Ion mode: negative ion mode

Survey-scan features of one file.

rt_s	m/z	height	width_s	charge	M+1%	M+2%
625	562.302	3.1e1	7	-	-	-
625	102.960	2.0e1	13	-	-	-
625	504.718	8.1e0	6	-	-	-
625	638.666	7.4e0	6	-	-	-
626	222.821	1.8e1	15	-	-	-
628	145.889	1.9e1	7	-	-	-
629	100.929	3.1e1	53	-	-	-
629	143.894	2.5e1	24	-	-	-
629	142.886	2.3e1	14	-	-	-
629	163.889	1.6e1	14	-	-	-
629	118.923	1.5e1	18	-	-	-
629	527.691	1.4e1	10	-	-	-
629	186.880	1.3e1	17	-	-	-
629	593.252	1.3e1	10	-	-	-
629	736.562	6.1e0	9	-	-	-
630	244.847	2.5e1	11	-	-	-
630	148.892	1.9e1	6	-	-	-
630	250.934	1.7e1	12	-	-	-
630	318.742	1.6e1	15	-	-	-
630	297.792	1.0e1	9	-	-	-
631	258.817	1.8e1	12	-	-	-
631	317.736	1.7e1	9	-	-	-
631	160.929	1.1e1	10	-	-	-
631	112.979	8.5e0	11	-	-	-
631	274.817	7.7e0	7	-	-	-
631	339.194	7.1e0	9	-	-	-
632	429.784	2.7e1	8	-	-	-
632	316.861	1.6e1	9	-	-	-
632	564.697	1.3e1	5	-	-	-
632	104.922	1.1e1	13	-	-	-
632	402.709	1.1e1	10	-	-	-
632	332.803	8.4e0	18	-	-	-
632	173.885	8.3e0	8	-	-	-
632	310.734	8.1e0	5	-	-	-
632	468.648	8.1e0	8	-	-	-
633	303.767	1.9e1	16	-	-	-
633	104.926	1.5e1	28	-	-	-
633	166.884	1.3e1	7	-	-	-
633	167.966	8.1e0	9	-	-	-
634	302.776	3.5e1	11	-	-	-
634	240.854	2.9e1	8	-	-	-
634	298.787	2.3e1	18	-	-	-
634	603.633	7.1e0	10	-	-	-
635	198.888	1.4e1	12	-	-	-
635	237.860	7.1e0	7	-	-	-
635	638.606	6.1e0	10	-	-	-
636	204.882	1.7e1	14	-	-	-
636	261.810	1.5e1	7	-	-	-
636	488.775	1.4e1	6	-	-	-
637	342.844	2.8e1	26	-	-	-
637	474.248	1.8e1	5	-	-	-
637	184.884	1.4e1	16	-	-	-
637	361.723	1.3e1	9	-	-	-
637	316.846	1.2e1	8	-	-	-
637	176.892	8.4e0	5	-	-	-
638	102.929	2.3e1	8	-	-	-
638	418.952	1.1e1	9	-	-	-
639	148.895	2.8e1	5	-	-	-
639	502.278	1.9e1	13	-	-	-
639	187.878	1.9e1	26	-	-	-
640	270.856	2.5e1	6	-	-	-
640	137.002	2.2e1	81	-	-	-
640	145.893	2.0e1	47	-	-	-
640	318.738	1.6e1	6	-	-	-
640	472.681	1.3e1	11	-	-	-
640	430.789	1.2e1	9	-	-	-
640	487.659	9.1e0	10	-	-	-
641	188.880	1.7e1	45	-	-	-
641	142.937	6.1e0	8	-	-	-
642	262.804	2.2e1	13	-	-	-
642	322.741	1.9e1	17	-	-	-
642	856.400	7.1e0	7	-	-	-
643	308.771	3.0e1	15	-	-	-
643	302.772	2.7e1	9	-	-	-
643	305.772	2.5e1	16	-	-	-
643	258.813	1.9e1	9	-	-	-
643	166.886	1.6e1	20	-	-	-
644	320.739	2.2e1	14	-	-	-
644	216.827	1.5e1	6	-	-	-
644	427.785	1.4e1	9	-	-	-
644	239.863	1.1e1	8	-	-	-
645	259.815	1.8e1	9	-	-	-
645	527.700	1.6e1	8	-	-	-
645	296.863	9.2e0	8	-	-	-
646	244.852	2.6e1	20	-	-	-
646	531.703	2.2e1	9	-	-	-
646	176.848	1.7e1	15	-	-	-
646	418.960	1.0e1	9	-	-	-
647	241.858	1.1e1	10	-	-	-
647	217.863	8.1e0	10	-	-	-
648	264.806	1.6e1	6	-	-	-
648	298.793	1.5e1	6	-	-	-
648	482.666	1.4e1	7	-	-	-
648	364.725	1.0e1	6	-	-	-
649	309.776	1.8e1	8	-	-	-
649	101.935	8.1e0	18	-	-	-
649	598.667	8.1e0	9	-	-	-
650	204.877	2.2e1	15	-	-	-
650	300.790	2.2e1	7	-	-	-
650	420.769	1.3e1	15	-	-	-
650	475.782	9.1e0	5	-	-	-
651	129.931	1.0e1	15	-	-	-
652	240.859	3.0e1	21	-	-	-
652	340.847	2.9e1	22	-	-	-
652	117.923	2.2e1	69	-	-	-
652	296.780	2.0e1	12	-	-	-
652	118.922	1.2e1	15	-	-	-
652	126.903	9.1e0	8	-	-	-
653	201.884	1.7e1	12	-	-	-
653	218.822	1.3e1	15	-	-	-
653	457.775	1.2e1	10	-	-	-
653	158.932	1.2e1	7	-	-	-
653	402.791	9.1e0	7	-	-	-
654	102.962	2.4e1	14	-	-	-
654	308.781	2.3e1	9	-	-	-
654	248.846	1.3e1	17	-	-	-
654	590.609	1.3e1	7	-	-	-
654	222.819	1.1e1	6	-	-	-
655	360.726	1.3e1	6	-	-	-
655	242.897	7.2e0	7	-	-	-
656	340.837	2.4e1	5	-	-	-
656	298.783	2.1e1	4	-	-	-
656	492.714	1.5e1	9	-	-	-
656	166.880	1.4e1	11	-	-	-
657	414.740	1.5e1	6	-	-	-
657	180.935	1.4e1	13	-	-	-
657	239.858	8.1e0	15	-	-	-
658	260.817	1.6e1	9	-	-	-
658	530.703	1.2e1	8	-	-	-
659	258.813	1.7e1	8	-	-	-
659	104.927	1.1e1	12	-	-	-
659	527.714	7.1e0	9	-	-	-
660	176.853	3.1e1	12	-	-	-
660	102.934	2.6e1	6	-	-	-
660	134.889	8.3e0	14	-	-	-
661	146.895	3.3e1	10	-	-	-
661	245.802	8.2e0	6	-	-	-
662	142.891	1.6e1	17	-	-	-
662	237.863	6.6e0	5	-	-	-
663	240.855	3.4e1	20	-	-	-
663	270.853	3.1e1	15	-	-	-
663	262.808	2.3e1	15	-	-	-
663	204.880	1.7e1	11	-	-	-
664	348.806	1.5e1	8	-	-	-
664	192.916	1.4e1	14	-	-	-
664	566.691	1.1e1	5	-	-	-
664	250.929	1.0e1	10	-	-	-
664	356.738	8.1e0	9	-	-	-
665	190.879	2.9e1	32	-	-	-
665	305.770	2.3e1	21	-	-	-
665	242.859	1.9e1	10	-	-	-
665	529.700	1.6e1	10	-	-	-
665	653.627	1.4e1	7	-	-	-
665	416.720	8.1e0	10	-	-	-
666	308.767	2.2e1	5	-	-	-
666	178.844	1.9e1	11	-	-	-
666	401.790	1.5e1	7	-	-	-
666	199.845	1.3e1	6	-	-	-
666	315.739	9.1e0	7	-	-	-
667	316.856	1.4e1	8	-	-	-
667	114.932	9.1e0	7	-	-	-
668	304.777	2.8e1	16	-	-	-
668	320.744	1.6e1	8	-	-	-
668	117.920	1.6e1	8	-	-	-
668	420.772	1.3e1	7	-	-	-
669	176.889	1.1e1	20	-	-	-
669	134.890	1.0e1	9	-	-	-
670	201.887	2.2e1	31	-	-	-
670	303.776	1.6e1	8	-	-	-
670	252.849	8.1e0	8	-	-	-
671	146.891	2.9e1	16	-	-	-
671	504.292	2.2e1	9	-	-	-
671	910.315	2.1e1	9	-	-	-
671	184.883	1.7e1	31	-	-	-
671	104.923	9.1e0	9	-	-	-
671	167.968	8.1e0	8	-	-	-
671	361.739	7.2e0	10	-	-	-
671	126.900	6.1e0	7	-	-	-
673	260.810	2.0e1	7	-	-	-
673	176.849	2.0e1	16	-	-	-
673	102.963	1.6e1	14	-	-	-
673	318.744	1.6e1	9	-	-	-
673	314.757	1.4e1	9	-	-	-
673	160.931	1.1e1	8	-	-	-
674	265.137	2.3e1	20	-	-	-
674	564.675	1.6e1	9	-	-	-
674	246.920	7.8e0	7	-	-	-
675	102.930	3.2e1	20	-	-	-
676	140.893	2.7e1	79	-	-	-
676	476.256	2.2e1	18	-	-	-
676	244.848	2.1e1	11	-	-	-
676	129.931	9.1e0	15	-	-	-
676	237.862	8.1e0	11	-	-	-
677	418.780	2.5e1	13	-	-	-
677	261.804	1.5e1	3	-	-	-
679	308.771	2.8e1	18	-	-	-
680	242.854	2.4e1	10	-	-	-
680	342.841	2.0e1	4	-	-	-
680	201.884	2.0e1	12	-	-	-
680	145.890	1.7e1	8	-	-	-
